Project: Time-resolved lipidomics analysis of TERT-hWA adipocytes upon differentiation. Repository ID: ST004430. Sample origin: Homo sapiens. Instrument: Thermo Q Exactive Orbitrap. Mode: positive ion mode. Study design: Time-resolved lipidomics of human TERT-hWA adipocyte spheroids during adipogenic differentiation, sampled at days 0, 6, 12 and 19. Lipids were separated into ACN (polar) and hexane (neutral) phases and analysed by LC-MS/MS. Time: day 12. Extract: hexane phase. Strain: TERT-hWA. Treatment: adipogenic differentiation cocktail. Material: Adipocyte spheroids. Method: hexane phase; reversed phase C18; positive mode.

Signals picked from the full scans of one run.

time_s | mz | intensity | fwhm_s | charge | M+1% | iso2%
1644 | 488.3955 | 7.2e4 | 363 | - | - | -
1644 | 332.8402 | 6.7e4 | 554 | - | - | -
1644 | 297.2792 | 6.5e4 | 172 | - | - | -
1644 | 268.1992 | 6.3e4 | 382 | - | - | -
1644 | 309.1678 | 5.2e4 | 180 | - | - | -
1644 | 539.5427 | 5.1e4 | 82 | - | - | -
1646 | 261.2428 | 1.0e5 | 657 | - | - | -
1646 | 334.7299 | 7.4e4 | 61 | - | - | -
1646 | 434.7808 | 6.7e4 | 209 | - | - | -
1646 | 391.3112 | 4.1e4 | 48 | - | - | -
1649 | 288.9556 | 3.8e5 | 481 | - | - | -
1649 | 257.1907 | 1.2e5 | 438 | - | - | -
1649 | 253.2164 | 1.0e5 | 736 | - | - | -
1649 | 260.1940 | 9.0e4 | 662 | - | - | -
1649 | 516.4270 | 8.3e4 | 340 | - | - | -
1649 | 548.8767 | 6.9e4 | 56 | - | - | -
1649 | 422.2904 | 6.1e4 | 425 | - | - | -
1649 | 585.3764 | 5.0e4 | 21 | - | - | -
1651 | 331.2027 | 2.9e5 | 654 | - | - | -
1651 | 336.5681 | 1.1e5 | 138 | - | - | -
1651 | 406.7859 | 7.7e4 | 207 | - | - | -
1651 | 419.3522 | 6.2e4 | 310 | - | - | -
1651 | 446.3054 | 6.1e4 | 85 | - | - | -
1651 | 263.1643 | 4.3e4 | 40 | - | - | -
1654 | 447.3475 | 3.2e5 | 638 | - | - | -
1654 | 570.4584 | 2.6e5 | 795 | - | - | -
1654 | 255.1594 | 2.1e5 | 649 | - | - | -
1654 | 393.2894 | 1.9e5 | 383 | - | - | -
1654 | 347.8905 | 1.1e5 | 217 | - | - | -
1654 | 322.8686 | 8.6e4 | 255 | - | - | -
1654 | 464.2928 | 6.6e4 | 286 | - | - | -
1654 | 332.3315 | 5.4e4 | 19 | - | - | -
1654 | 773.2754 | 5.2e4 | 159 | - | - | -
1654 | 356.3891 | 4.9e4 | 95 | - | - | -
1657 | 366.2530 | 8.9e4 | 169 | - | - | -
1657 | 386.9191 | 7.5e4 | 315 | - | - | -
1657 | 352.2340 | 6.1e4 | 350 | - | - | -
1657 | 278.2693 | 5.7e4 | 357 | - | - | -
1657 | 277.1784 | 5.5e4 | 58 | - | - | -
1657 | 407.8465 | 5.0e4 | 58 | - | - | -
1657 | 583.3786 | 4.9e4 | 13 | - | - | -
1657 | 258.1705 | 4.6e4 | 77 | - | - | -
1657 | 701.2561 | 4.5e4 | 29 | - | - | -
1659 | 492.4420 | 2.1e5 | 252 | - | - | -
1659 | 546.3434 | 1.6e5 | 760 | - | - | -
1659 | 476.4190 | 8.6e4 | 268 | - | - | -
1659 | 500.2438 | 7.2e4 | 268 | - | - | -
1659 | 638.6570 | 6.9e4 | 518 | - | - | -
1659 | 285.2983 | 6.7e4 | 543 | - | - | -
1659 | 278.1317 | 6.6e4 | 502 | - | - | -
1659 | 311.2947 | 5.4e4 | 19 | - | - | -
1659 | 668.4531 | 4.6e4 | 50 | - | - | -
1659 | 539.1644 | 4.6e4 | 16 | - | - | -
1659 | 364.2337 | 4.6e4 | 27 | - | - | -
1662 | 526.4321 | 3.5e5 | 1292 | - | - | -
1662 | 493.4090 | 1.6e5 | 616 | - | - | -
1662 | 445.6368 | 1.5e5 | 207 | 3 | 100 | -
1662 | 456.8473 | 9.6e4 | 358 | - | - | -
1662 | 332.9994 | 9.3e4 | 606 | - | - | -
1662 | 755.3424 | 4.3e4 | 16 | - | - | -
1665 | 433.3319 | 1.5e5 | 635 | - | - | -
1665 | 305.2529 | 1.4e5 | 491 | - | - | -
1665 | 332.2065 | 9.9e4 | 715 | - | - | -
1665 | 298.2460 | 7.3e4 | 377 | - | - | -
1665 | 297.1314 | 5.7e4 | 161 | - | - | -
1665 | 288.2536 | 4.9e4 | 61 | - | - | -
1665 | 389.2545 | 4.6e4 | 19 | - | - | -
1667 | 255.2321 | 1.8e5 | 731 | - | - | -
1667 | 251.0005 | 1.7e5 | 662 | - | - | -
1667 | 594.6025 | 8.4e4 | 571 | - | - | -
1667 | 321.2407 | 6.9e4 | 508 | - | - | -
1667 | 256.8210 | 6.4e4 | 92 | - | - | -
1667 | 339.1418 | 5.1e4 | 106 | - | - | -
1667 | 353.2667 | 4.8e4 | 19 | - | - | -
1670 | 548.3759 | 9.6e4 | 199 | - | - | -
1670 | 400.8847 | 6.3e4 | 358 | - | - | -
1670 | 330.1702 | 5.7e4 | 199 | - | - | -
1670 | 325.2925 | 5.6e4 | 124 | - | - | -
1673 | 357.1470 | 1.0e5 | 390 | - | - | -
1673 | 405.8493 | 7.0e4 | 185 | - | - | -
1673 | 284.2223 | 5.9e4 | 246 | - | - | -
1673 | 384.3473 | 5.9e4 | 316 | - | - | -
1673 | 402.3582 | 4.7e4 | 24 | - | - | -
1673 | 293.8688 | 4.6e4 | 82 | - | - | -
1675 | 262.9129 | 2.3e5 | 382 | - | - | -
1675 | 356.2795 | 1.4e5 | 675 | - | - | -
1675 | 338.2691 | 1.2e5 | 616 | - | - | -
1675 | 279.1797 | 1.2e5 | 790 | - | - | -
1675 | 269.1745 | 9.0e4 | 726 | - | - | -
1675 | 378.8306 | 6.4e4 | 143 | - | - | -
1675 | 264.8529 | 5.9e4 | 188 | - | - | -
1675 | 455.3141 | 5.5e4 | 21 | - | - | -
1675 | 363.3109 | 5.1e4 | 109 | - | - | -
1675 | 389.1123 | 4.4e4 | 21 | - | - | -
1675 | 282.2795 | 4.0e4 | 24 | - | - | -
1678 | 288.2254 | 9.5e4 | 446 | - | - | -
1678 | 754.3385 | 8.3e4 | 421 | - | - | -
1678 | 252.1809 | 5.9e4 | 467 | - | - | -
1678 | 338.3419 | 5.7e4 | 124 | - | - | -
1678 | 377.2690 | 5.6e4 | 135 | - | - | -
1678 | 304.3002 | 5.5e4 | 114 | - | - | -
1678 | 544.4583 | 5.2e4 | 58 | - | - | -
1678 | 417.8180 | 3.7e4 | 29 | - | - | -
1681 | 399.2298 | 2.5e5 | 787 | - | - | -
1681 | 277.1418 | 8.8e4 | 600 | - | - | -
1681 | 334.4790 | 6.9e4 | 47 | - | - | -
1683 | 262.1653 | 6.4e4 | 644 | - | - | -
1683 | 311.2204 | 5.5e4 | 371 | - | - | -
1686 | 260.1860 | 1.6e5 | 715 | - | - | -
1686 | 450.3584 | 1.2e5 | 606 | - | - | -
1686 | 493.4451 | 7.3e4 | 268 | - | - | -
1686 | 379.2530 | 6.2e4 | 111 | - | - | -
1686 | 557.4460 | 6.2e4 | 315 | - | - | -
1686 | 414.1837 | 5.3e4 | 183 | - | - | -
1688 | 294.1551 | 1.5e5 | 726 | - | - | -
1688 | 295.2269 | 1.1e5 | 876 | - | - | -
1688 | 264.9101 | 9.0e4 | 385 | - | - | -
1688 | 415.8779 | 5.9e4 | 175 | - | - | -
1688 | 368.2647 | 5.7e4 | 79 | - | - | -
1688 | 463.1316 | 5.7e4 | 236 | - | - | -
1688 | 432.2813 | 4.6e4 | 47 | - | - | -
1691 | 320.8716 | 1.2e5 | 249 | - | - | -
1691 | 288.1807 | 7.1e4 | 576 | - | - | -
1691 | 402.3582 | 4.9e4 | 90 | - | - | -
1691 | 585.3766 | 4.6e4 | 21 | - | - | -
1691 | 355.2822 | 4.3e4 | 34 | - | - | -
1694 | 414.3134 | 1.8e5 | 678 | - | - | -
1694 | 272.2588 | 6.1e4 | 611 | - | - | -
1694 | 343.1732 | 4.7e4 | 82 | - | - | -
1696 | 365.9193 | 1.5e5 | 122 | - | - | -
1696 | 281.1364 | 5.4e4 | 169 | - | - | -
1696 | 391.2583 | 5.2e4 | 260 | - | - | -
1696 | 472.4368 | 4.2e4 | 32 | - | - | -
1699 | 361.8563 | 5.3e4 | 106 | - | - | -
1699 | 362.2162 | 4.6e4 | 61 | - | - | -
1702 | 291.8717 | 7.4e4 | 502 | - | - | -
1702 | 311.1845 | 5.5e4 | 353 | - | - | -
1702 | 267.2687 | 5.1e4 | 74 | - | - | -
1702 | 280.1756 | 4.7e4 | 37 | - | - | -
1704 | 289.9318 | 1.7e5 | 292 | - | - | -
1704 | 380.2799 | 1.4e5 | 608 | - | - | -
1704 | 318.1912 | 9.4e4 | 739 | - | - | -
1704 | 299.2583 | 8.3e4 | 779 | - | - | -
1704 | 520.4374 | 6.3e4 | 316 | - | - | -
1704 | 701.2558 | 5.3e4 | 40 | - | - | -
1704 | 390.8563 | 5.2e4 | 48 | - | - | -
1704 | 485.3598 | 4.6e4 | 66 | - | - | -
1704 | 285.2062 | 4.5e4 | 53 | - | - | -
1704 | 407.8463 | 4.3e4 | 21 | - | - | -
1707 | 272.1859 | 1.6e5 | 739 | - | - | -
1707 | 765.5784 | 1.5e5 | 712 | - | - | -
1707 | 319.2247 | 1.5e5 | 665 | - | - | -
1707 | 441.7885 | 9.9e4 | 635 | - | - | -
1707 | 285.1313 | 9.7e4 | 603 | - | - | -
1707 | 469.3934 | 9.0e4 | 787 | - | - | -
1707 | 646.4603 | 7.9e4 | 616 | - | - | -
1707 | 456.2303 | 4.4e4 | 26 | - | - | -
1710 | 253.1801 | 1.5e5 | 673 | - | - | -
1710 | 257.1750 | 6.2e4 | 191 | - | - | -
1710 | 498.4006 | 5.1e4 | 48 | - | - | -
1710 | 832.2412 | 5.1e4 | 19 | - | - | -
1712 | 252.9975 | 1.2e5 | 667 | - | - | -
1712 | 283.8400 | 7.9e4 | 180 | - | - | -
1712 | 585.4498 | 6.9e4 | 305 | - | - | -
1712 | 483.8656 | 5.0e4 | 103 | - | - | -
1712 | 371.8850 | 4.5e4 | 45 | - | - | -
1712 | 555.1773 | 4.4e4 | 27 | - | - | -
1715 | 332.3315 | 5.3e4 | 135 | - | - | -
1715 | 307.1893 | 4.7e4 | 53 | - | - | -
1715 | 538.8004 | 4.3e4 | 19 | - | - | -
1717 | 425.9070 | 6.8e4 | 316 | - | - | -
1717 | 666.6880 | 6.8e4 | 393 | - | - | -
1717 | 538.1452 | 5.4e4 | 69 | - | - | -
1720 | 328.0817 | 1.9e5 | 665 | - | - | -
1720 | 326.2689 | 9.3e4 | 646 | - | - | -
1720 | 455.3140 | 4.8e4 | 34 | - | - | -
1720 | 252.0508 | 4.3e4 | 13 | - | - | -
1723 | 315.2533 | 1.3e5 | 662 | - | - | -
1723 | 480.1586 | 6.6e4 | 491 | - | - | -
1723 | 672.5262 | 4.3e4 | 11 | - | - | -
1725 | 379.2530 | 4.9e4 | 27 | - | - | -
1728 | 251.2005 | 1.7e5 | 795 | - | - | -
1728 | 267.1206 | 9.4e4 | 608 | - | - | -
1728 | 381.3412 | 6.6e4 | 350 | - | - | -
1728 | 378.2128 | 6.0e4 | 401 | - | - | -
1728 | 295.2633 | 5.0e4 | 58 | - | - | -
1731 | 285.2426 | 8.3e4 | 782 | - | - | -
1731 | 349.2370 | 5.4e4 | 246 | - | - | -
1731 | 458.8442 | 5.1e4 | 56 | - | - | -
1733 | 317.1362 | 4.7e4 | 53 | - | - | -
1733 | 736.5435 | 4.3e4 | 21 | - | - | -
1736 | 287.9617 | 8.3e4 | 470 | - | - | -
1736 | 321.2057 | 6.2e4 | 443 | - | - | -
1736 | 555.4664 | 5.4e4 | 27 | - | - | -
1736 | 446.3053 | 5.1e4 | 45 | - | - | -
1739 | 327.1786 | 5.3e4 | 100 | - | - | -
1739 | 415.3167 | 5.2e4 | 225 | - | - | -
1739 | 420.9687 | 5.0e4 | 24 | - | - | -
1741 | 363.2312 | 5.8e4 | 218 | - | - | -
1741 | 257.2115 | 4.9e4 | 27 | - | - | -
1744 | 628.4999 | 8.3e4 | 694 | - | - | -
1744 | 295.2121 | 7.1e4 | 633 | - | - | -
1744 | 369.1890 | 4.7e4 | 48 | - | - | -
1744 | 702.5369 | 4.6e4 | 34 | - | - | -
1744 | 529.4623 | 4.6e4 | 24 | - | - | -
1744 | 577.5395 | 4.2e4 | 19 | - | - | -
1747 | 428.1993 | 1.2e5 | 654 | - | - | -
1747 | 329.1577 | 7.9e4 | 581 | - | - | -
1747 | 293.8687 | 5.1e4 | 37 | - | - | -
1747 | 287.1474 | 4.4e4 | 24 | - | - | -
1749 | 369.2978 | 4.8e4 | 50 | - | - | -
1752 | 269.2478 | 1.7e5 | 726 | - | - | -
1752 | 281.2476 | 1.3e5 | 798 | - | - | -
1752 | 541.4510 | 6.3e4 | 340 | - | - | -
1752 | 437.3465 | 5.4e4 | 292 | - | - | -
1752 | 266.8500 | 5.0e4 | 40 | - | - | -
1752 | 259.2055 | 4.0e4 | 29 | - | - | -
1755 | 267.1957 | 3.4e5 | 718 | - | - | -
1755 | 478.3899 | 2.6e5 | 715 | - | - | -
1755 | 425.3655 | 1.2e5 | 779 | - | - | -
1755 | 281.1652 | 1.2e5 | 720 | - | - | -
1755 | 406.7859 | 7.5e4 | 93 | - | - | -
1755 | 265.1421 | 7.3e4 | 624 | - | - | -
1755 | 364.2336 | 6.2e4 | 114 | - | - | -
1755 | 363.3109 | 5.5e4 | 104 | - | - | -
1755 | 701.2558 | 5.1e4 | 85 | - | - | -
1755 | 291.1570 | 4.9e4 | 13 | - | - | -
1757 | 275.2585 | 2.1e5 | 715 | - | - | -
1757 | 262.0507 | 1.9e5 | 366 | - | - | -
1757 | 556.4426 | 1.8e5 | 1176 | 1 | 38 | -
1757 | 277.1781 | 5.7e4 | 138 | - | - | -
1757 | 286.2017 | 5.5e4 | 191 | - | - | -
1757 | 456.2305 | 5.1e4 | 19 | - | - | -
1757 | 670.8383 | 5.1e4 | 29 | - | - | -
1760 | 308.2072 | 5.9e4 | 395 | - | - | -
1763 | 584.4739 | 1.4e5 | 782 | - | - | -
1763 | 255.1957 | 1.1e5 | 790 | - | - | -
1763 | 332.8972 | 6.8e4 | 419 | - | - | -
1763 | 362.2272 | 5.1e4 | 42 | - | - | -
1763 | 409.9180 | 4.9e4 | 21 | - | - | -
1763 | 761.2213 | 4.8e4 | 69 | - | - | -
1763 | 585.3764 | 4.8e4 | 56 | - | - | -
1765 | 289.2740 | 2.0e5 | 667 | - | - | -
1765 | 416.3742 | 5.5e4 | 159 | - | - | -
1768 | 357.9193 | 7.8e4 | 448 | - | - | -
1768 | 316.2121 | 5.9e4 | 396 | - | - | -
1768 | 297.1689 | 5.8e4 | 361 | - | - | -
1768 | 285.2061 | 4.6e4 | 48 | - | - | -
1768 | 553.1980 | 4.5e4 | 24 | - | - | -
1770 | 478.9275 | 4.4e4 | 19 | - | - | -
1773 | 309.1314 | 4.9e4 | 64 | - | - | -
1773 | 341.3053 | 4.8e4 | 21 | - | - | -
1773 | 338.3419 | 4.3e4 | 32 | - | - | -
1773 | 390.8562 | 4.2e4 | 29 | - | - | -
1773 | 374.3269 | 4.2e4 | 45 | - | - | -
1776 | 251.1630 | 1.1e5 | 678 | - | - | -
1776 | 334.8373 | 6.6e4 | 527 | - | - | -
1776 | 272.2224 | 5.8e4 | 228 | - | - | -
1776 | 371.1015 | 5.1e4 | 19 | - | - | -
1776 | 291.1943 | 4.7e4 | 37 | - | - | -
1778 | 305.1723 | 5.4e4 | 120 | - | - | -
1778 | 485.3600 | 4.1e4 | 13 | - | - | -
1781 | 453.3985 | 8.2e4 | 657 | - | - | -
1784 | 644.4952 | 8.8e4 | 691 | - | - | -
1786 | 368.2920 | 6.9e4 | 505 | - | - | -
1786 | 281.2109 | 5.1e4 | 16 | - | - | -
1786 | 322.1865 | 5.0e4 | 77 | - | - | -
1786 | 432.2814 | 4.7e4 | 83 | - | - | -
1786 | 356.3891 | 4.1e4 | 19 | - | - | -
1789 | 257.0998 | 7.1e4 | 598 | - | - | -
1789 | 497.8315 | 5.1e4 | 51 | - | - | -
1789 | 408.3324 | 4.8e4 | 32 | - | - | -
1792 | 366.2643 | 1.1e5 | 723 | - | - | -
1792 | 606.7875 | 5.3e4 | 35 | - | - | -
1792 | 773.2755 | 4.8e4 | 74 | - | - | -
1797 | 309.1678 | 5.3e4 | 72 | - | - | -
1797 | 257.2114 | 4.3e4 | 21 | - | - | -
1797 | 287.1474 | 4.3e4 | 54 | - | - | -
1800 | 276.8787 | 8.9e4 | 643 | - | - | -
1800 | 335.2561 | 6.1e4 | 181 | - | - | -
1800 | 379.2527 | 5.6e4 | 29 | - | - | -
1800 | 273.9426 | 4.1e4 | 29 | - | - | -
1802 | 283.8400 | 4.8e4 | 24 | - | - | -
1805 | 614.4843 | 1.9e5 | 795 | - | - | -
1805 | 285.9649 | 8.8e4 | 443 | - | - | -
1805 | 274.2015 | 6.6e4 | 582 | - | - | -
1805 | 330.2640 | 5.0e4 | 21 | - | - | -
1805 | 458.8442 | 4.6e4 | 48 | - | - | -
1808 | 311.1470 | 9.3e4 | 606 | - | - | -
1808 | 468.8726 | 5.9e4 | 234 | - | - | -
1808 | 336.2021 | 5.2e4 | 146 | - | - | -
1808 | 738.8256 | 4.8e4 | 21 | - | - | -
1811 | 478.1788 | 7.9e4 | 683 | - | - | -
1811 | 386.2823 | 4.5e4 | 30 | - | - | -
1811 | 369.1891 | 4.4e4 | 48 | - | - | -
1811 | 430.3898 | 4.3e4 | 24 | - | - | -
1813 | 427.8471 | 9.2e4 | 633 | - | - | -
1813 | 349.2368 | 5.6e4 | 199 | - | - | -
1813 | 368.2647 | 5.1e4 | 215 | - | - | -
1813 | 485.3598 | 5.0e4 | 27 | - | - | -
1813 | 631.8096 | 4.8e4 | 42 | - | - | -
1813 | 307.1895 | 4.8e4 | 51 | - | - | -
1816 | 465.3777 | 6.3e4 | 598 | - | - | -
1816 | 493.8943 | 6.2e4 | 170 | - | - | -
1816 | 290.1602 | 5.1e4 | 16 | - | - | -
1818 | 400.2335 | 7.9e4 | 622 | - | - | -
1818 | 339.1418 | 6.1e4 | 247 | - | - | -
1818 | 362.2271 | 4.9e4 | 61 | - | - | -
1821 | 497.3980 | 6.9e4 | 342 | - | - | -
1821 | 264.8529 | 6.0e4 | 45 | - | - | -
1821 | 483.8657 | 4.7e4 | 85 | - | - | -
1821 | 277.2159 | 4.5e4 | 46 | - | - | -
1824 | 361.8563 | 5.2e4 | 69 | - | - | -
1827 | 416.3742 | 5.0e4 | 77 | - | - | -
1827 | 281.2109 | 4.8e4 | 35 | - | - | -
1829 | 615.4881 | 7.4e4 | 635 | - | - | -
1829 | 454.2934 | 4.7e4 | 21 | - | - | -
1832 | 536.8035 | 6.1e4 | 250 | - | - | -
1832 | 415.8779 | 5.2e4 | 51 | - | - | -
1832 | 362.2162 | 4.9e4 | 27 | - | - | -
1835 | 470.8126 | 7.7e4 | 625 | - | - | -
1835 | 283.1156 | 6.3e4 | 435 | - | - | -
1835 | 297.1687 | 5.0e4 | 87 | - | - | -
1835 | 368.4254 | 4.5e4 | 56 | - | - | -
1835 | 310.2004 | 4.4e4 | 21 | - | - | -
1835 | 391.2583 | 3.6e4 | 18 | - | - | -
1837 | 330.9003 | 1.9e5 | 424 | - | - | -
1837 | 257.1751 | 5.1e4 | 29 | - | - | -
1840 | 267.1723 | 3.1e5 | 715 | - | - | -
1840 | 481.2847 | 9.2e4 | 282 | - | - | -
1840 | 319.2845 | 6.1e4 | 385 | - | - | -
1840 | 317.1942 | 5.1e4 | 45 | - | - | -
1840 | 674.7751 | 4.2e4 | 45 | - | - | -
1843 | 429.8439 | 5.9e4 | 247 | - | - | -
1843 | 414.1835 | 4.8e4 | 58 | - | - | -
1845 | 400.8279 | 9.5e4 | 638 | - | - | -
1845 | 317.1361 | 5.0e4 | 24 | - | - | -
1845 | 284.2222 | 4.8e4 | 53 | - | - | -
1845 | 456.2305 | 4.1e4 | 32 | - | - | -
1848 | 341.1575 | 7.0e4 | 560 | - | - | -
1848 | 504.3482 | 5.6e4 | 16 | - | - | -
1848 | 458.8442 | 5.1e4 | 29 | - | - | -
1850 | 269.1363 | 1.4e5 | 611 | - | - | -
1850 | 369.2978 | 4.8e4 | 29 | - | - | -
1853 | 687.2021 | 9.8e4 | 776 | - | - | -
1853 | 399.2502 | 9.6e4 | 310 | - | - | -
1853 | 524.8346 | 6.1e4 | 146 | - | - | -
1853 | 260.1496 | 5.3e4 | 339 | - | - | -
1853 | 551.5147 | 4.7e4 | 29 | - | - | -
1856 | 498.4008 | 5.2e4 | 112 | - | - | -
1856 | 702.5370 | 5.1e4 | 80 | - | - | -
1856 | 278.2693 | 5.1e4 | 88 | - | - | -
1856 | 415.3167 | 4.7e4 | 37 | - | - | -
1858 | 302.1965 | 1.6e5 | 744 | - | - | -
1858 | 470.2464 | 8.9e4 | 651 | - | - | -
1858 | 326.2543 | 7.9e4 | 649 | - | - | -
1858 | 394.3015 | 7.5e4 | 215 | - | - | -
1858 | 297.1314 | 6.6e4 | 175 | - | - | -
1858 | 336.5679 | 5.8e4 | 29 | - | - | -
1858 | 366.2528 | 5.7e4 | 50 | - | - | -
1858 | 538.1453 | 5.1e4 | 66 | - | - | -
1858 | 345.8977 | 3.9e4 | 21 | - | - | -
1864 | 251.1270 | 1.0e5 | 667 | - | - | -
1864 | 462.1472 | 7.7e4 | 135 | - | - | -
1864 | 295.1518 | 6.5e4 | 532 | - | - | -
1864 | 311.2947 | 6.0e4 | 265 | - | - | -
1864 | 406.7860 | 5.8e4 | 74 | - | - | -
1864 | 330.1700 | 4.6e4 | 61 | - | - | -
1866 | 299.1469 | 1.4e5 | 603 | - | - | -
1866 | 552.1976 | 9.9e4 | 712 | - | - | -
1866 | 385.7757 | 6.3e4 | 130 | - | - | -
1866 | 736.5438 | 5.4e4 | 24 | - | - | -
1866 | 402.3582 | 4.7e4 | 19 | - | - | -
1866 | 592.8212 | 4.4e4 | 21 | - | - | -
1869 | 432.2814 | 4.6e4 | 19 | - | - | -
1872 | 283.1519 | 1.0e5 | 606 | - | - | -
1872 | 369.2977 | 5.4e4 | 13 | - | - | -
1872 | 568.3254 | 5.0e4 | 53 | - | - | -
1874 | 437.8758 | 1.8e5 | 271 | - | - | -
1874 | 325.1991 | 6.8e4 | 253 | - | - | -
1874 | 385.1841 | 4.8e4 | 45 | - | - | -
1874 | 497.8313 | 4.1e4 | 21 | - | - | -
1874 | 601.4720 | 4.0e4 | 26 | - | - | -
1877 | 331.2233 | 8.8e4 | 651 | - | - | -
1877 | 385.1543 | 6.1e4 | 191 | - | - | -
1877 | 309.1312 | 4.0e4 | 19 | - | - | -
1879 | 271.1155 | 1.2e5 | 608 | - | - | -
1879 | 478.9273 | 6.4e4 | 149 | - | - | -
1879 | 295.1156 | 6.0e4 | 334 | - | - | -
1879 | 463.1314 | 5.5e4 | 85 | - | - | -
1879 | 701.2552 | 5.0e4 | 61 | - | - | -
1879 | 571.4334 | 4.8e4 | 34 | - | - | -
1882 | 685.4365 | 1.8e5 | 268 | - | - | -
1882 | 600.4686 | 1.3e5 | 790 | - | - | -
1882 | 301.9007 | 1.3e5 | 641 | - | - | -
1882 | 585.3760 | 4.9e4 | 24 | - | - | -
1882 | 493.4451 | 4.6e4 | 19 | - | - | -
1882 | 272.2224 | 4.5e4 | 66 | - | - | -
1882 | 536.8606 | 4.2e4 | 29 | - | - | -
1882 | 257.2114 | 4.2e4 | 77 | - | - | -
